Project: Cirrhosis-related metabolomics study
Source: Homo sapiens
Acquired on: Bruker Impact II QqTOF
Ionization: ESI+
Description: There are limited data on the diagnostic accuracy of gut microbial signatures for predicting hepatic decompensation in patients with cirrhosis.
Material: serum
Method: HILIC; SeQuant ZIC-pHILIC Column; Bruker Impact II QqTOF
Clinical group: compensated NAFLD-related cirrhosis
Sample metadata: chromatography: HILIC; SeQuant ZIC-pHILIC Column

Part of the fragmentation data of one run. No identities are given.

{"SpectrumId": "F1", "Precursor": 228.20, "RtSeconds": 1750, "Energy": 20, "peaks": [[67.06,63.8],[81.07,89.2],[83.09,73.4],[95.09,100.0],[109.10,98.8]]}

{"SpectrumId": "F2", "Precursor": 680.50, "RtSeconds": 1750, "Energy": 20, "peaks": [[607.40,22.4],[663.46,100.0],[664.46,37.9]]}

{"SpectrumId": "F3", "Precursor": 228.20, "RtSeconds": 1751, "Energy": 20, "peaks": [[81.07,71.5],[95.09,100.0],[97.10,56.8],[109.11,79.2]]}

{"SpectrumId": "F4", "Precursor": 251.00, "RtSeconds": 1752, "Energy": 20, "peaks": [[196.97,41.0],[223.98,100.0],[241.99,87.5],[250.99,45.7]]}

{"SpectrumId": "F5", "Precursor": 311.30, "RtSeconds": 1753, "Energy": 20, "peaks": [[91.06,100.0],[311.21,90.6]]}

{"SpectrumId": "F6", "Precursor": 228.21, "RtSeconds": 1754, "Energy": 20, "peaks": [[67.06,42.5],[83.09,37.9],[95.09,100.0],[109.11,62.4]]}

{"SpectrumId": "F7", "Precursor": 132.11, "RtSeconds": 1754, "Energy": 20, "peaks": [[73.07,100.0]]}

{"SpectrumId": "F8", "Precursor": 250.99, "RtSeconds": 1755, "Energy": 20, "peaks": [[196.97,58.0],[223.98,100.0],[241.99,50.1],[251.00,38.3]]}

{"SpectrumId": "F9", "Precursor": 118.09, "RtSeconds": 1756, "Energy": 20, "peaks": [[72.08,100.0]]}

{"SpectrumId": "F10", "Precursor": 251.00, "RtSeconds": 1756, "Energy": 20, "peaks": [[196.97,49.7],[223.98,100.0],[241.99,95.6]]}

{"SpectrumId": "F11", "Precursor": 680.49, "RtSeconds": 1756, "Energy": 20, "peaks": [[607.41,18.7],[663.46,100.0],[664.47,43.3]]}

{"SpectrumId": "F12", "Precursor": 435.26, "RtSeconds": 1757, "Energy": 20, "peaks": [[119.09,100.0]]}

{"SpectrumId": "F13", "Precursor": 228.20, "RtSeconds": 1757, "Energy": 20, "peaks": [[67.06,38.4],[81.07,67.9],[83.09,43.1],[95.09,100.0],[109.11,54.1]]}

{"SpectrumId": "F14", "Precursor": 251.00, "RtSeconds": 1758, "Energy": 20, "peaks": [[196.97,100.0],[223.98,92.2],[241.99,94.3],[250.99,55.1]]}

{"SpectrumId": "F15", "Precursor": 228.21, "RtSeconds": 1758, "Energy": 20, "peaks": [[81.07,80.6],[83.09,44.6],[95.09,100.0],[109.11,72.1]]}

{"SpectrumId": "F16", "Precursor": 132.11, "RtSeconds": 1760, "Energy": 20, "peaks": [[73.07,100.0],[86.10,55.7]]}

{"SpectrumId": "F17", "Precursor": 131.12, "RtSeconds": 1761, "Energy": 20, "peaks": [[73.07,100.0],[86.10,41.5]]}

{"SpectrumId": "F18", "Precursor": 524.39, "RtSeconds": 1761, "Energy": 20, "peaks": [[272.98,100.0],[524.38,94.8]]}

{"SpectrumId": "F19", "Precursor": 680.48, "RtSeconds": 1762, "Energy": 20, "peaks": [[607.39,18.6],[663.46,100.0],[664.47,56.6],[665.47,19.3]]}

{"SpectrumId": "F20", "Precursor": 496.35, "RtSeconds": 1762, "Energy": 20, "peaks": [[104.11,22.0],[184.08,26.1],[496.35,100.0]]}

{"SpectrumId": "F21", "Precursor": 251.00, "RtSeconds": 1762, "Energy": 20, "peaks": [[223.98,100.0],[241.99,91.7],[250.99,36.0]]}

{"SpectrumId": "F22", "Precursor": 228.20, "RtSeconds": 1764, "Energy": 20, "peaks": [[67.06,69.8],[81.07,94.8],[95.09,100.0],[109.11,58.5]]}

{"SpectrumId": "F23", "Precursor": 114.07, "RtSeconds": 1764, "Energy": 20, "peaks": [[114.07,100.0]]}

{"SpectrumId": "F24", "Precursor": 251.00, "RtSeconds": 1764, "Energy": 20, "peaks": [[196.97,74.9],[223.98,91.6],[241.99,100.0],[250.99,60.2]]}

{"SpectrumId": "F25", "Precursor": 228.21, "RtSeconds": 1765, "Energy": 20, "peaks": [[67.06,73.2],[81.07,68.0],[95.09,100.0],[109.11,78.2]]}

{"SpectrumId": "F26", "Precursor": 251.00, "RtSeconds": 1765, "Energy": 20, "peaks": [[196.97,71.1],[223.98,95.3],[242.00,100.0],[250.99,49.1]]}

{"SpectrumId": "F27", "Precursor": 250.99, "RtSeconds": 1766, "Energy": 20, "peaks": [[196.97,65.5],[223.98,100.0],[241.99,69.3],[250.99,56.6]]}

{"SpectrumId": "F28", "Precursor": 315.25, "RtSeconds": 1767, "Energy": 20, "peaks": [[91.06,70.2],[315.24,100.0]]}

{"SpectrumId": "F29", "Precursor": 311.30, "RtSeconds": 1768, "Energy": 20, "peaks": [[91.06,100.0],[311.21,91.4]]}

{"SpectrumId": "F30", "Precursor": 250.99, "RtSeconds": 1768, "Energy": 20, "peaks": [[196.97,64.2],[223.98,80.9],[241.99,100.0],[250.99,51.6]]}

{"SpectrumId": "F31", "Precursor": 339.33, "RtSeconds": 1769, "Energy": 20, "peaks": [[90.06,100.0]]}

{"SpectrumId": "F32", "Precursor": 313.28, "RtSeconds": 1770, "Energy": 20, "peaks": [[91.06,100.0],[311.21,57.6]]}

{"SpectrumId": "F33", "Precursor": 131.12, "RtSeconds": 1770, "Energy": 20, "peaks": [[73.07,100.0],[86.10,72.0]]}

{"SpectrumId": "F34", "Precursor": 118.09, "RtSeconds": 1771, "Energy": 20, "peaks": [[72.08,100.0]]}

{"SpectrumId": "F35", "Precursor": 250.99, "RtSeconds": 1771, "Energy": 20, "peaks": [[196.97,97.7],[223.98,100.0],[241.99,87.5],[250.99,58.2]]}

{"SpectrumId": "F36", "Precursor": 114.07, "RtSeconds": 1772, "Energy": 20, "peaks": [[114.07,100.0]]}

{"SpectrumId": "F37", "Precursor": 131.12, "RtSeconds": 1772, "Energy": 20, "peaks": [[73.07,100.0],[86.10,52.3]]}

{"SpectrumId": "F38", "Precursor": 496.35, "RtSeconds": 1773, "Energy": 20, "peaks": [[104.11,45.7],[184.08,63.3],[496.35,100.0]]}

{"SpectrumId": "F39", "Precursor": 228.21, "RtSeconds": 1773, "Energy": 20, "peaks": [[95.09,100.0],[109.11,68.9]]}

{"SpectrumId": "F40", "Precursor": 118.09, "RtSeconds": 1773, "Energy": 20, "peaks": [[72.08,100.0]]}
